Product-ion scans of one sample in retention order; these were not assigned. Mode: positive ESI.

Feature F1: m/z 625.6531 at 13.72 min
Mass: 337.396; 339.256; 425.336; 493.285; 536.505; 543.622; 564.549; 565.406; 567.540; 569.293; 579.294; 582.500; 589.531; 607.486; 608.628
int: 9; 4; 5; 5; 5; 6; 5; 10; 5; 5; 7; 6; 7; 100; 6

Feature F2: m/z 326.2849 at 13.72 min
Mass: 325.275; 325.313; 326.111; 326.193; 326.230; 326.254; 326.286; 326.345; 326.381
int: 15; 6; 1; 6; 1; 2; 100; 17; 3

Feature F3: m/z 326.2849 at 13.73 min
Mass: 123.052; 148.075; 168.033; 171.112; 172.148; 181.077; 181.975; 193.186; 199.151; 208.059; 212.257; 213.138; 220.171; 226.217; 228.208; 230.245; 238.207; 241.232; 242.207; 256.742; 264.328; 266.286; 268.293; 270.306; 280.303; 290.188; 308.139; 309.226
int: 6; 5; 5; 6; 8; 6; 5; 5; 11; 8; 7; 11; 12; 6; 15; 8; 7; 17; 10; 6; 6; 17; 10; 6; 7; 14; 100; 13

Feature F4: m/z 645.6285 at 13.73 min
Mass: 334.288; 459.277; 557.545; 582.350; 583.578; 585.592; 587.485; 600.059; 609.451; 627.445; 628.370
int: 100; 7; 6; 15; 5; 7; 6; 6; 7; 65; 7

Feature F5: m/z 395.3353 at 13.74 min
Mass: 95.066; 123.062; 125.086; 139.099; 151.097; 165.214; 177.155; 179.179; 183.178; 191.217; 193.193; 197.140; 233.207; 235.234; 237.154; 263.230; 277.150; 289.203; 299.123; 315.247; 325.238; 327.213; 329.241; 343.280; 345.379; 349.361; 359.349; 377.285
int: 20; 27; 14; 12; 33; 19; 15; 13; 10; 18; 16; 17; 11; 10; 11; 17; 13; 11; 15; 14; 14; 13; 59; 11; 45; 12; 17; 100

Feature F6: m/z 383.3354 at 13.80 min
Mass: 97.133; 109.099; 111.148; 123.120; 125.087; 133.173; 137.168; 139.129; 151.080; 171.144; 185.137; 189.131; 197.186; 199.131; 235.204; 237.112; 245.231; 249.140; 257.248; 259.075; 263.272; 285.254; 301.250; 317.247; 323.250; 327.116; 333.313; 365.282
int: 11; 11; 15; 12; 12; 9; 11; 8; 7; 10; 14; 8; 8; 10; 10; 27; 12; 8; 8; 9; 9; 8; 33; 56; 7; 12; 33; 100

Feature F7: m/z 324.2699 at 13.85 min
Mass: 123.062; 152.155; 157.089; 178.986; 180.183; 185.061; 186.140; 200.119; 209.174; 210.195; 212.140; 228.263; 236.238; 238.238; 254.256; 264.289; 265.169; 266.241; 267.280; 268.181; 278.265; 279.132; 280.119; 281.263; 282.167; 288.251; 306.229; 307.238
int: 6; 6; 4; 6; 6; 6; 4; 7; 5; 5; 7; 5; 7; 5; 6; 17; 7; 17; 7; 8; 6; 5; 7; 5; 6; 14; 100; 10

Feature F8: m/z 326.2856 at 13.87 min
Mass: 325.274; 325.310; 326.102; 326.194; 326.286; 326.315; 326.335; 326.378
int: 12; 1; 1; 5; 100; 1; 5; 4

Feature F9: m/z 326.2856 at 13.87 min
Mass: 116.143; 128.049; 151.977; 156.137; 179.220; 180.035; 183.220; 186.188; 199.164; 200.195; 207.179; 212.156; 214.190; 216.132; 220.079; 227.109; 241.289; 251.179; 266.148; 268.192; 270.229; 280.132; 283.110; 290.136; 292.227; 294.273; 308.214; 309.269
int: 6; 6; 6; 7; 5; 10; 8; 9; 7; 8; 7; 6; 7; 5; 7; 6; 17; 7; 20; 7; 15; 10; 6; 10; 6; 9; 100; 20

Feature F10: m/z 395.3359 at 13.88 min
Mass: 95.058; 97.121; 109.089; 111.071; 123.082; 125.114; 137.059; 149.135; 151.057; 165.139; 177.063; 179.153; 191.202; 193.217; 197.163; 205.198; 221.179; 233.083; 237.105; 257.147; 261.187; 263.259; 313.250; 329.160; 339.222; 345.336; 359.350; 377.224
int: 16; 13; 21; 12; 22; 10; 17; 11; 24; 14; 10; 11; 11; 15; 15; 12; 10; 11; 11; 10; 11; 10; 13; 58; 11; 48; 12; 100

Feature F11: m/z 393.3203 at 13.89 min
Mass: 95.084; 109.120; 135.120; 137.136; 149.050; 163.189; 165.143; 175.039; 177.198; 191.194; 203.184; 205.220; 207.218; 217.139; 219.202; 231.238; 233.252; 247.200; 305.200; 327.238; 333.211; 335.285; 337.374; 341.316; 343.312; 357.285; 365.296; 375.319
int: 12; 23; 11; 10; 16; 7; 8; 7; 10; 9; 9; 9; 7; 6; 6; 6; 8; 8; 9; 24; 8; 7; 8; 8; 60; 8; 7; 100

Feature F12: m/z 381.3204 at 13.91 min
Mass: 95.047; 109.069; 111.143; 123.119; 133.088; 137.161; 151.111; 177.154; 179.231; 183.129; 207.248; 215.192; 221.159; 235.119; 247.222; 249.113; 263.254; 271.201; 285.289; 311.217; 313.221; 315.224; 321.146; 325.348; 329.318; 331.343; 345.338; 363.294
int: 15; 9; 7; 14; 10; 8; 11; 7; 8; 8; 6; 5; 8; 6; 9; 10; 6; 6; 6; 5; 13; 38; 10; 6; 7; 35; 13; 100

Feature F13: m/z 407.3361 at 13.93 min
Mass: 109.059; 123.145; 137.122; 149.067; 163.104; 177.097; 205.167; 217.133; 235.118; 247.246; 261.278; 269.121; 302.181; 325.210; 329.255; 341.280; 347.229; 349.342; 355.313; 357.359; 361.253; 365.366; 371.349; 379.418; 388.425; 389.308; 390.383; 392.187
int: 11; 14; 9; 7; 13; 11; 9; 7; 6; 8; 9; 7; 8; 10; 6; 11; 14; 10; 6; 39; 6; 7; 7; 7; 17; 100; 11; 41

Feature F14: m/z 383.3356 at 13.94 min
Mass: 83.112; 95.085; 97.077; 101.057; 111.106; 123.061; 125.071; 133.026; 137.098; 169.137; 171.118; 179.087; 185.150; 197.156; 203.121; 227.162; 235.154; 237.152; 245.177; 251.234; 259.228; 263.150; 301.304; 315.269; 317.227; 327.234; 333.349; 365.295
int: 9; 10; 10; 8; 18; 12; 9; 7; 10; 5; 6; 5; 11; 6; 6; 8; 6; 18; 11; 6; 8; 7; 18; 5; 37; 8; 14; 100

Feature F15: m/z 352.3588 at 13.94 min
Mass: 270.280; 352.359
int: 25; 100

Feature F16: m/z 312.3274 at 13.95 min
Mass: 311.257; 311.291; 312.085; 312.180; 312.271; 312.327; 312.361
int: 6; 6; 1; 3; 58; 100; 9

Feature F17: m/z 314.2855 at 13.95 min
Mass: 313.106; 313.186; 313.276; 313.331; 313.366; 314.016; 314.102; 314.161; 314.194; 314.286; 314.332
int: 1; 1; 14; 23; 2; 1; 1; 2; 6; 100; 4

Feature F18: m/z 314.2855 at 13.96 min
Mass: 97.115; 109.061; 123.118; 141.057; 159.202; 172.217; 173.156; 174.226; 180.200; 187.151; 200.919; 212.054; 215.163; 224.171; 229.176; 230.200; 236.233; 240.147; 241.165; 254.198; 256.232; 257.257; 268.169; 269.286; 278.245; 296.093; 297.230; 306.976
int: 10; 6; 8; 13; 14; 6; 13; 15; 6; 13; 8; 7; 13; 5; 7; 15; 8; 7; 10; 14; 8; 15; 44; 33; 6; 100; 32; 6

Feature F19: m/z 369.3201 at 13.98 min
Mass: 95.093; 109.119; 125.136; 137.130; 161.092; 175.112; 179.181; 207.257; 215.134; 229.210; 239.260; 243.270; 245.297; 253.310; 255.266; 257.311; 259.195; 273.219; 281.169; 285.220; 287.330; 295.248; 309.140; 311.235; 323.274; 327.212; 351.346; 369.320
int: 11; 13; 10; 12; 9; 8; 8; 7; 8; 8; 9; 18; 8; 8; 8; 9; 10; 9; 10; 8; 8; 12; 19; 13; 8; 11; 100; 11

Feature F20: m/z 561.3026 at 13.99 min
Mass: 100.112; 261.222; 295.210; 312.237; 360.328; 394.315
int: 74; 5; 39; 5; 23; 100

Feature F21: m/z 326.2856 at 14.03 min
Mass: 241.217; 326.286
int: 8; 100

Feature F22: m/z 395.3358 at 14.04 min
Mass: 95.114; 97.075; 109.058; 123.095; 125.152; 137.138; 151.067; 165.207; 179.117; 191.218; 193.222; 197.129; 235.233; 253.294; 257.228; 261.218; 271.209; 275.181; 277.113; 313.306; 327.316; 329.148; 335.291; 345.392; 359.286; 367.298; 376.687; 377.331
int: 23; 11; 32; 27; 19; 24; 27; 12; 11; 19; 13; 10; 9; 9; 10; 11; 10; 10; 10; 9; 9; 53; 13; 49; 12; 8; 10; 100

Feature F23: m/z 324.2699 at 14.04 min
Mass: 323.165; 323.256; 324.092; 324.178; 324.270; 324.324; 324.361
int: 1; 11; 1; 5; 100; 17; 1

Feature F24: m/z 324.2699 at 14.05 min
Mass: 94.985; 123.129; 152.134; 154.072; 164.187; 166.096; 169.219; 170.196; 180.150; 185.063; 218.083; 239.261; 241.250; 250.249; 253.218; 254.243; 263.086; 264.153; 266.281; 267.283; 268.261; 270.195; 278.304; 282.166; 288.238; 296.182; 306.114; 307.160
int: 4; 8; 4; 5; 8; 5; 4; 5; 5; 5; 5; 5; 5; 9; 8; 5; 8; 14; 11; 6; 7; 4; 9; 12; 10; 6; 100; 21

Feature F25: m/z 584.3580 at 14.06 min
Mass: 391.327; 524.455; 526.440; 531.471; 547.451; 548.463; 549.465; 565.466; 566.515; 567.502
int: 5; 4; 5; 5; 4; 8; 5; 100; 65; 26

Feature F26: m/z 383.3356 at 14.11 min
Mass: 95.105; 101.037; 109.149; 111.103; 123.094; 125.075; 133.013; 137.130; 171.092; 183.216; 185.214; 199.120; 213.186; 235.121; 237.206; 245.165; 249.178; 253.320; 259.175; 263.193; 301.297; 315.185; 317.207; 327.302; 331.330; 333.361; 347.289; 365.296
int: 10; 5; 9; 14; 10; 10; 6; 10; 8; 5; 10; 5; 6; 6; 14; 6; 6; 5; 11; 6; 9; 6; 35; 6; 6; 19; 5; 100

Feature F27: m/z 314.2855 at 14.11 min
Mass: 268.265; 314.286
int: 1; 100

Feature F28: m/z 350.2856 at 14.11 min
Mass: 143.089; 171.121; 218.159; 350.286
int: 1; 7; 1; 100

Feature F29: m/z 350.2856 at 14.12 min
Mass: 123.115; 144.140; 171.065; 185.118; 218.084; 223.200; 251.279; 252.232; 254.120; 276.233; 279.294; 290.203; 291.218; 292.193; 293.293; 294.292; 304.136; 308.246; 315.311; 331.203; 332.246; 333.252
int: 10; 4; 100; 5; 74; 7; 10; 10; 8; 5; 7; 17; 7; 7; 6; 10; 9; 6; 9; 7; 75; 18

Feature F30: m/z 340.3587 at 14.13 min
Mass: 339.289; 339.344; 340.175; 340.210; 340.273; 340.302; 340.358
int: 19; 4; 1; 5; 1; 58; 100

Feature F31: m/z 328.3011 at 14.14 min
Mass: 327.198; 327.289; 327.347; 327.380; 328.083; 328.116; 328.178; 328.208; 328.274; 328.301
int: 1; 39; 1; 1; 1; 1; 3; 15; 2; 100

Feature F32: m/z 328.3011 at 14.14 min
Mass: 95.071; 110.074; 123.054; 173.130; 174.195; 183.145; 186.238; 198.047; 215.232; 217.919; 229.177; 240.140; 243.224; 244.193; 250.158; 256.171; 268.133; 272.299; 282.087; 283.194; 285.286; 286.243; 292.146; 295.933; 310.236; 311.362; 313.334; 314.185
int: 9; 10; 10; 15; 16; 17; 9; 12; 10; 8; 7; 7; 8; 17; 10; 9; 16; 13; 25; 12; 7; 12; 10; 24; 100; 41; 25; 8

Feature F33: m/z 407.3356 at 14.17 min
Mass: 109.053; 163.159; 301.160; 302.226; 329.257; 347.121; 357.349; 371.334; 388.342; 389.312; 391.273; 392.214
int: 4; 5; 8; 13; 5; 5; 13; 4; 6; 34; 11; 100

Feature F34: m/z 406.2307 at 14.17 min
Mass: 301.160; 313.160; 391.207
int: 17; 4; 100

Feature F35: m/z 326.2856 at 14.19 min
Mass: 325.273; 325.311; 326.104; 326.194; 326.286; 326.315; 326.343; 326.379
int: 9; 18; 1; 4; 100; 5; 6; 3

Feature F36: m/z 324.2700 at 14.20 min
Mass: 323.257; 324.098; 324.149; 324.179; 324.270; 324.321
int: 12; 2; 1; 7; 100; 9

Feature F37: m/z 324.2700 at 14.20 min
Mass: 109.125; 122.993; 150.145; 164.069; 170.144; 180.114; 201.154; 204.224; 224.176; 236.108; 239.230; 240.244; 242.295; 250.150; 253.226; 254.216; 264.167; 266.220; 267.198; 268.305; 274.221; 278.340; 282.347; 288.276; 305.343; 306.218; 307.267; 315.354
int: 7; 6; 5; 6; 6; 8; 5; 5; 5; 10; 6; 6; 23; 10; 6; 9; 13; 13; 15; 7; 5; 8; 14; 14; 6; 100; 36; 5

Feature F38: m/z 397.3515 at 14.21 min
Mass: 95.086; 97.102; 109.102; 111.117; 123.118; 125.133; 131.086; 133.069; 133.102; 137.133; 147.118; 151.149; 185.134; 199.150; 203.148; 237.165; 331.245; 347.369; 379.342; 397.353
int: 2; 2; 2; 2; 1; 2; 1; 1; 1; 1; 1; 1; 1; 1; 1; 1; 1; 1; 1; 100

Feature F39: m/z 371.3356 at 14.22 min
Mass: 83.071; 85.109; 97.037; 101.075; 111.149; 123.162; 128.965; 139.011; 147.112; 157.151; 171.078; 189.153; 203.200; 227.210; 241.126; 245.219; 255.150; 259.107; 273.206; 283.238; 287.242; 301.347; 309.278; 315.342; 329.227; 353.321; 354.261; 355.047
int: 10; 7; 12; 9; 9; 7; 9; 6; 7; 6; 6; 8; 7; 14; 8; 16; 7; 11; 8; 8; 11; 10; 6; 11; 6; 100; 7; 27

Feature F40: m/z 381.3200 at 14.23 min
Mass: 95.070; 97.133; 109.125; 123.132; 125.130; 149.088; 151.191; 163.124; 165.176; 179.211; 193.165; 197.122; 205.204; 221.221; 235.192; 237.100; 267.146; 271.226; 285.201; 315.240; 321.206; 325.215; 329.353; 331.293; 335.343; 345.319; 353.339; 363.313
int: 7; 5; 8; 8; 6; 5; 8; 5; 6; 7; 8; 4; 5; 7; 7; 5; 5; 5; 6; 18; 6; 5; 9; 29; 5; 14; 8; 100

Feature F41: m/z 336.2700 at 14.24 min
Mass: 335.257; 335.348; 336.003; 336.087; 336.179; 336.210; 336.237; 336.270; 336.330
int: 13; 1; 1; 1; 3; 1; 2; 100; 4

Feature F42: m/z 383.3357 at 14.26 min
Mass: 95.084; 101.117; 111.143; 123.163; 125.062; 133.023; 139.016; 171.205; 185.207; 197.149; 199.198; 221.119; 237.205; 241.167; 245.201; 251.193; 257.252; 259.230; 263.151; 271.274; 287.274; 301.274; 317.188; 327.297; 331.377; 333.345; 347.181; 365.333
int: 11; 5; 18; 10; 12; 7; 5; 7; 11; 5; 8; 5; 10; 7; 6; 5; 5; 8; 7; 5; 5; 7; 28; 8; 8; 22; 6; 100

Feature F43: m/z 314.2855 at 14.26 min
Mass: 268.265; 314.286
int: 1; 100

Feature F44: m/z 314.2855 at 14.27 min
Mass: 123.068; 142.099; 159.118; 169.032; 173.159; 174.144; 182.209; 194.214; 214.243; 226.245; 229.250; 237.064; 239.195; 240.261; 244.240; 251.231; 254.270; 256.214; 257.244; 258.260; 269.195; 278.102; 279.141; 286.193; 295.255; 296.198; 297.212; 309.165
int: 7; 10; 8; 13; 20; 7; 12; 8; 7; 7; 10; 18; 12; 13; 8; 12; 11; 17; 20; 17; 35; 11; 7; 11; 10; 100; 46; 10

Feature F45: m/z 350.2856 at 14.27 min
Mass: 112.076; 115.094; 143.089; 171.121; 218.158; 350.286
int: 1; 1; 1; 7; 1; 100

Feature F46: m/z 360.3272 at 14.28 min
Mass: 94.095; 135.109; 192.217; 219.144; 222.207; 234.202; 236.114; 244.215; 246.156; 247.308; 250.183; 261.299; 262.246; 264.194; 275.261; 276.332; 278.230; 290.287; 297.094; 300.313; 303.369; 304.218; 315.256; 317.329; 318.359; 341.423; 342.299; 343.205
int: 97; 19; 16; 15; 34; 17; 39; 17; 16; 26; 33; 36; 23; 32; 23; 44; 52; 58; 22; 30; 20; 98; 27; 22; 53; 71; 100; 73

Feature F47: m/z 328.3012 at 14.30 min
Mass: 327.195; 327.290; 327.348; 327.385; 328.084; 328.117; 328.178; 328.208; 328.271; 328.301
int: 1; 35; 1; 1; 1; 1; 2; 13; 2; 100

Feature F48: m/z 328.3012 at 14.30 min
Mass: 117.125; 122.993; 127.040; 164.165; 170.076; 174.130; 180.086; 187.110; 188.211; 198.107; 210.136; 215.104; 254.121; 265.273; 266.279; 267.125; 268.165; 271.327; 272.258; 283.220; 284.276; 286.251; 292.260; 293.173; 296.267; 300.311; 310.222; 311.220
int: 10; 8; 10; 12; 8; 10; 8; 8; 13; 6; 11; 6; 28; 11; 6; 6; 32; 15; 22; 22; 13; 24; 18; 13; 6; 8; 100; 57

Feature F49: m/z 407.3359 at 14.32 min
Mass: 121.110; 123.064; 135.101; 137.176; 149.109; 151.138; 163.167; 165.175; 177.210; 205.260; 215.201; 231.245; 239.130; 269.009; 297.285; 347.312; 349.343; 351.340; 355.384; 357.379; 361.310; 365.327; 371.259; 388.398; 389.344; 390.370; 392.379; 407.340
int: 6; 16; 6; 7; 13; 5; 12; 6; 9; 6; 5; 8; 5; 6; 7; 8; 7; 6; 7; 42; 9; 5; 9; 15; 100; 9; 6; 7

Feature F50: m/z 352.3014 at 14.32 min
Mass: 121.089; 352.301
int: 1; 100

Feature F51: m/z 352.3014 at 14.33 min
Mass: 113.121; 121.053; 123.107; 137.157; 139.168; 151.198; 160.164; 171.154; 173.153; 180.090; 204.185; 218.119; 222.033; 252.215; 256.272; 267.167; 270.308; 278.263; 282.267; 289.235; 292.314; 293.228; 295.296; 296.320; 306.312; 316.209; 334.231; 335.243
int: 6; 13; 7; 6; 6; 7; 6; 14; 13; 7; 9; 5; 17; 6; 5; 7; 27; 11; 6; 6; 11; 7; 7; 11; 11; 8; 100; 20

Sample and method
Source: Homo sapiens
Mass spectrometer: LTQ Orbitrap Velos
Preparation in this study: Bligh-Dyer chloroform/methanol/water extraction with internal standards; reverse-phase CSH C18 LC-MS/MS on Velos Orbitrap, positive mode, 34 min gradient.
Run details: material: cells; treatment: SARS-CoV-2 infection (USA-WA1/2020); strain: HEK293T-ACE2; time: 24 h
Title: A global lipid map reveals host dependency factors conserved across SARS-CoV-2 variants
